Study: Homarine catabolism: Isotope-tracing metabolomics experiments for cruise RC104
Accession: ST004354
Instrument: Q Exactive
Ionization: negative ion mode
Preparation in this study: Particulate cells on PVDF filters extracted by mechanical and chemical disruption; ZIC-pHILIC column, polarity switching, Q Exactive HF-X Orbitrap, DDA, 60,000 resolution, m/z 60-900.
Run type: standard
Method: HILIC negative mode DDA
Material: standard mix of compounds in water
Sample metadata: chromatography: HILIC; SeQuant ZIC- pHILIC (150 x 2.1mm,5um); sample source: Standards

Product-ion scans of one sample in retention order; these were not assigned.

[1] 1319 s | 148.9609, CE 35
# mass	Abundance (%)
65.0134	1
65.9974	1
74.9926	61
75.9934	1
90.9702	1
106.0399	4
107.0240	1
121.0510	1
122.0351	1
148.9610	100

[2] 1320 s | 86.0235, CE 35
# mass	Abundance (%)
54.0564	2
56.0859	3
59.0125	3
61.9089	3
68.0129	3
68.9402	3
75.0036	3
86.0236	100

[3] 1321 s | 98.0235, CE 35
# mass	Abundance (%)
66.0085	4
70.0286	3
80.0241	2
98.0236	100

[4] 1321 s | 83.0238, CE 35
# mass	Abundance (%)
65.0133	2
83.0239	100

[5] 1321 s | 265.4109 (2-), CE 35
# mass	Abundance (%)
74.9926	17
78.9578	19
216.9362	39
217.4372	18
219.1708	16
219.1839	20
225.9418	52
226.4421	30
226.9409	22
229.9259	23
230.4257	19
238.9316	53
239.4321	37
246.9331	14
251.9210	44
252.4212	47
252.9209	23
290.9223	100
291.9231	43
308.9326	48
309.9322	16
316.9019	21

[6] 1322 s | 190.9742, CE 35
# mass	Abundance (%)
74.9926	1
90.9702	2
132.9833	2
150.9585	2
164.9388	4
190.9744	100

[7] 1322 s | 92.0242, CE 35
# mass	Abundance (%)
50.0025	5
51.0058	1
65.0134	100
65.9974	1
75.9893	1
92.0243	57

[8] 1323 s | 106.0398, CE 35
# mass	Abundance (%)
64.0181	12
65.0133	16
79.0290	1
106.0400	100

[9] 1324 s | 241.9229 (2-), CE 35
# mass	Abundance (%)
60.9919	8
64.2978	9
65.0133	8
67.9994	7
74.9927	55
81.6145	8
90.7867	8
124.2725	9
202.9538	12
215.9430	29
225.8721	8
226.9888	9
228.9331	56
228.9439	18
229.4332	28
241.9225	100
250.9394	20
251.4395	10
305.7016	9
330.9138	12
334.4767	8
348.4695	9

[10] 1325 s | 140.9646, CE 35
# mass	Abundance (%)
63.9613	5
74.9926	100
75.9934	1
97.0398	2
99.0553	3
114.0087	2
140.9645	2

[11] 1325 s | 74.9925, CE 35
# mass	Abundance (%)
74.9926	100

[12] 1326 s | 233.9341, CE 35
# mass	Abundance (%)
69.0111	17
74.9925	58
87.0504	19
189.1527	17
193.9726	100
207.9525	34
216.0157	18
218.1434	18
220.9445	52
233.9330	24

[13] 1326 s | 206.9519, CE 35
# mass	Abundance (%)
74.9926	1
132.9834	8
206.9520	100

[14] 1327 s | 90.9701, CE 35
# mass	Abundance (%)
50.0024	7
64.0181	1
65.0134	2
69.9985	1
74.9896	12
90.9702	100

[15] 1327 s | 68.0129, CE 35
# mass	Abundance (%)
50.0024	35
65.9974	4
68.0130	100

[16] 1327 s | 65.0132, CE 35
# mass	Abundance (%)
64.0055	2
65.0133	100

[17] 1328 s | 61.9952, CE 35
# mass	Abundance (%)
60.9919	1
61.9872	100
61.9953	58

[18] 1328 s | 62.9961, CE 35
# mass	Abundance (%)
62.9962	100

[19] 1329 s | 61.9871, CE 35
# mass	Abundance (%)
60.9919	1
61.9872	100
61.9953	63

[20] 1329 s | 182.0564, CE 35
# mass	Abundance (%)
63.9613	26
65.0133	17
74.9925	40
75.9934	62
130.0404	17
138.0188	18
143.0480	19
155.0356	100
155.0455	19
156.0564	19
182.0559	33

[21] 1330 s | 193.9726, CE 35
# mass	Abundance (%)
54.9503	1
58.0285	1
64.8986	1
68.9739	1
71.9560	2
75.0996	1
82.0829	2
82.0875	2
101.9450	1
151.9115	1
171.1125	1
191.9757	1
193.9726	100

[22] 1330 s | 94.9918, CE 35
# mass	Abundance (%)
58.9707	1
68.0130	3
76.9689	100
94.9918	47

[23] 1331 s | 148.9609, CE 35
# mass	Abundance (%)
65.0134	1
65.9974	1
74.9926	57
75.9934	1
81.0447	1
90.9700	1
106.0400	4
107.0238	1
122.0348	1
148.9610	100

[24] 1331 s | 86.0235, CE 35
# mass	Abundance (%)
65.0564	3
68.0129	3
72.0017	3
75.0614	3
75.0744	3
86.0236	100

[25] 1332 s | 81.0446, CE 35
# mass	Abundance (%)
64.0181	5
65.0133	17
67.0430	1
81.0446	100

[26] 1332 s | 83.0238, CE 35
# mass	Abundance (%)
56.0004	1
65.0133	2
65.9974	1
68.0004	1
83.0239	100

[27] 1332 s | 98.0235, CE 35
# mass	Abundance (%)
52.0638	1
66.0086	5
68.0242	2
69.0884	1
70.0286	2
80.0129	3
80.0243	4
98.0236	100

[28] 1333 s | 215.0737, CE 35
# mass	Abundance (%)
65.9570	11
66.9649	21
74.9926	2
92.0493	2
93.0527	4
132.9833	2
138.0385	3
139.0420	1
142.9964	3
143.9999	4
144.0080	4
147.0999	7
148.9611	13
149.1156	14
158.0078	1
159.0110	2
171.0194	1
173.0463	1
174.9406	4
188.0820	1
192.9513	2
215.0737	100

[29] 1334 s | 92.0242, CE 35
# mass	Abundance (%)
50.0025	5
51.0058	2
64.0182	2
65.0134	100
65.9974	1
75.9892	1
92.0243	59

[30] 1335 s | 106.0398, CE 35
# mass	Abundance (%)
64.0181	10
65.0134	16
100.9710	1
106.0400	100

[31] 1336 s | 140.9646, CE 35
# mass	Abundance (%)
63.9613	5
74.9926	100
75.9935	1
99.0553	3
114.0087	2
140.9647	1

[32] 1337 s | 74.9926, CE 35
# mass	Abundance (%)
74.9926	100

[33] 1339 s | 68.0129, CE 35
# mass	Abundance (%)
50.0024	36
65.9974	3
68.0130	100

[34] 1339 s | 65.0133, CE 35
# mass	Abundance (%)
64.0055	2
65.0133	100

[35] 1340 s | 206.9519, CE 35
# mass	Abundance (%)
74.9926	1
132.9834	7
206.9520	100

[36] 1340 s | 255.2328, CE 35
# mass	Abundance (%)
65.0135	1
74.9926	3
172.9762	1
194.9584	1
195.9578	1
207.9482	4
215.9436	2
215.9546	1
216.9537	1
228.0892	1
228.9332	2
228.9441	2
229.9320	1
229.9438	1
237.9502	1
241.9223	4
241.9346	3
242.9212	1
242.9337	1
250.9397	3
251.9383	1
255.2331	100

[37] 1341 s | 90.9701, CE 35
# mass	Abundance (%)
50.0024	8
64.0181	1
65.0134	1
67.9247	1
74.9896	10
90.9702	100

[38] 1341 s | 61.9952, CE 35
# mass	Abundance (%)
60.9920	1
61.9872	100
61.9953	62

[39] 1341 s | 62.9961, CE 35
# mass	Abundance (%)
60.9920	1
62.9962	100

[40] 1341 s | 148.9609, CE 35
# mass	Abundance (%)
65.0135	1
65.9973	1
74.9926	57
75.9934	2
90.9702	1
106.0399	3
107.0241	1
121.0509	1
122.0237	1
122.0349	1
148.9610	100

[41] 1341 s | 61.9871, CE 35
# mass	Abundance (%)
60.9919	1
61.9872	100
61.9953	60

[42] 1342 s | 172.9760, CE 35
# mass	Abundance (%)
65.0134	8
65.9974	3
67.0290	4
74.9926	46
81.0446	3
90.9702	12
91.0290	7
105.0446	4
106.0400	4
119.0241	8
130.0400	3
131.0353	4
132.0558	14
132.9834	100
133.0271	2
133.9841	2
145.0515	2
146.0352	14
146.0717	3
154.9470	7
154.9590	21
172.9762	84

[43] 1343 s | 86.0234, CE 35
# mass	Abundance (%)
60.0618	3
69.0719	3
71.9627	4
72.0070	4
86.0235	100

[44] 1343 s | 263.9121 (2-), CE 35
# mass	Abundance (%)
60.9920	9
74.9927	11
202.9476	14
211.9533	12
215.9371	66
216.4381	23
219.2026	29
224.9310	12
224.9427	67
224.9538	14
225.4434	33
228.9268	37
237.9323	100
238.4333	44
250.4126	12
250.9111	17
250.9229	92
251.4222	31
259.4272	31
259.9270	53
263.9117	27
272.9188	15

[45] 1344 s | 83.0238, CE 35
# mass	Abundance (%)
65.0133	2
65.9974	1
83.0239	100

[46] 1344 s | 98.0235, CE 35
# mass	Abundance (%)
66.0086	5
68.0130	2
69.1030	1
70.0286	3
72.0749	2
76.9018	1
80.0129	2
80.0242	2
98.0236	100

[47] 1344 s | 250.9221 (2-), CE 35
# mass	Abundance (%)
74.9925	18
202.9475	31
203.4478	15
211.9527	11
215.9373	57
216.4376	17
221.7962	14
221.8085	16
224.9143	12
224.9426	95
224.9537	12
225.4428	26
228.9266	26
232.9527	14
237.9041	14
237.9203	14
237.9321	65
237.9439	21
238.4330	28
250.9220	23
268.9651	40
276.9428	100

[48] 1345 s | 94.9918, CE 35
# mass	Abundance (%)
68.0130	2
76.9688	100
94.9918	49

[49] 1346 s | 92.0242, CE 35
# mass	Abundance (%)
50.0024	7
51.0058	2
64.0181	2
65.0133	100
65.9973	1
75.9892	1
92.0242	62

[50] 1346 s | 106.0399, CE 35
# mass	Abundance (%)
64.0181	11
65.0133	15
79.0289	1
106.0399	100

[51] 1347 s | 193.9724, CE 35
# mass	Abundance (%)
82.0398	2
102.8876	1
124.0506	3
167.0354	2
169.8021	2
185.0691	1
191.8855	2
191.9749	3
193.9726	100

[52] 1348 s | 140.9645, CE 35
# mass	Abundance (%)
63.9613	5
74.9926	100
75.9934	1
99.0553	3
114.0086	2
140.9646	2

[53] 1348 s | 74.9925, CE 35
# mass	Abundance (%)
74.9926	100

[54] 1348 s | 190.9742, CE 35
# mass	Abundance (%)
74.9926	1
90.9702	2
132.9834	1
134.9809	1
150.9586	1
164.0458	1
164.9388	4
190.9743	100

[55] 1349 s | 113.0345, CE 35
# mass	Abundance (%)
68.9676	2
68.9946	100
71.0239	9
72.0079	3
86.0235	2
96.0080	2
96.0117	2
113.0345	15

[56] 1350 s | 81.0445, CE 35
# mass	Abundance (%)
64.0181	4
65.0134	16
68.9873	1
81.0446	100

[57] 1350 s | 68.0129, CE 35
# mass	Abundance (%)
50.0025	37
65.9974	3
68.0130	100

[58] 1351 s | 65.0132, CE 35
# mass	Abundance (%)
64.0055	3
65.0133	100

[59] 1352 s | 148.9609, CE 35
# mass	Abundance (%)
65.9973	1
74.9926	57
75.9934	1
90.9702	1
106.0399	3
107.0242	1
121.0509	1
122.0238	1
122.0349	1
148.9611	100

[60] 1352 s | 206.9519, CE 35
# mass	Abundance (%)
74.9926	1
132.9833	7
206.9520	100
